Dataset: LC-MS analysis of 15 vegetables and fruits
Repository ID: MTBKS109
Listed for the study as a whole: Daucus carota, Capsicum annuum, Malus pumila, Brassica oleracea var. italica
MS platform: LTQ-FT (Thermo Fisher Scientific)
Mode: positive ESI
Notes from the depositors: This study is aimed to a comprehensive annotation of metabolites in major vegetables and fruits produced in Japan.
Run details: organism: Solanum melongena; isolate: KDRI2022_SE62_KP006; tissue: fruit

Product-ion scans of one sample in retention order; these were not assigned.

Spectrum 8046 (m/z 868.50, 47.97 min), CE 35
852.52[32], 851.52[100]

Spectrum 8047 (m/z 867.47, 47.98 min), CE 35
850.52[100], 849.48[15], 721.49[3], 575.39[2], 413.31[7], 395.33[5], 377.22[2]

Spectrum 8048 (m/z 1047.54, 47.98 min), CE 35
1029.72[7], 1028.93[17], 938.27[11], 885.10[18], 849.41[8], 791.42[10], 723.26[13], 722.31[13], 696.43[5], 639.03[6], 577.26[10], 575.35[8], 555.41[5], 543.25[9], 431.16[7], 415.29[100], 397.37[14], 358.49[5]

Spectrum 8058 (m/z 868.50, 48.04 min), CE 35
851.46[7], 850.52[100], 849.66[14], 722.56[2], 413.33[5], 395.30[3]

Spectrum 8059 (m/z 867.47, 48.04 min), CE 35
850.49[100], 849.44[67], 721.37[11], 575.37[13], 489.31[2], 437.43[2], 413.37[30], 395.38[22], 377.29[12], 315.31[2], 251.15[3]

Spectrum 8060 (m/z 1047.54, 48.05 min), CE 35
1029.03[3], 1011.37[7], 885.44[15], 884.45[6], 882.00[4], 739.21[5], 723.10[5], 593.43[3], 577.28[23], 559.43[4], 543.57[3], 541.56[3], 507.12[3], 415.34[100], 413.03[3], 397.23[17], 379.52[3], 308.83[7]

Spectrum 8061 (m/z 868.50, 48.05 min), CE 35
851.51[50], 850.52[100], 414.30[3], 396.36[3]

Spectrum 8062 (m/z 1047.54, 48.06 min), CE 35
1030.28[23], 1011.69[9], 1003.45[7], 919.47[7], 885.28[21], 867.90[6], 812.78[7], 723.40[6], 705.34[9], 578.15[13], 577.30[38], 576.69[7], 525.35[7], 416.32[76], 415.26[100], 413.50[5], 398.16[12], 397.12[53]

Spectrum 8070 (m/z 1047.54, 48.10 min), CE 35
1030.63[6], 1029.32[12], 1026.94[13], 978.91[24], 885.17[28], 871.13[5], 723.12[7], 703.07[29], 619.03[5], 600.47[7], 577.23[37], 571.59[6], 559.43[29], 525.32[14], 483.39[5], 415.31[100], 397.32[7], 379.39[52]

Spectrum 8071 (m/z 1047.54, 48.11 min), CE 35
1012.34[3], 886.26[5], 885.30[4], 884.47[3], 740.25[3], 724.29[6], 723.22[8], 578.24[15], 577.23[21], 560.33[4], 559.21[5], 541.27[3], 416.28[50], 415.23[100], 398.34[11], 397.28[23], 379.31[2], 309.02[3]

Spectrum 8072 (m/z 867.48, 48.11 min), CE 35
850.54[100], 849.52[78], 848.78[3], 721.38[19], 670.18[4], 617.26[2], 575.42[12], 541.41[3], 489.21[2], 413.28[42], 396.41[2], 395.39[26], 377.33[17], 321.37[2], 315.31[3], 297.28[3], 269.16[5], 251.14[7]

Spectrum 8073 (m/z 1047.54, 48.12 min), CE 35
1031.83[19], 1031.04[42], 1013.51[13], 916.98[7], 843.15[14], 731.53[14], 725.44[8], 724.29[17], 595.03[15], 579.15[8], 578.18[27], 416.19[100], 415.30[62], 399.13[12], 398.22[25], 397.16[26], 380.39[13], 325.34[10]
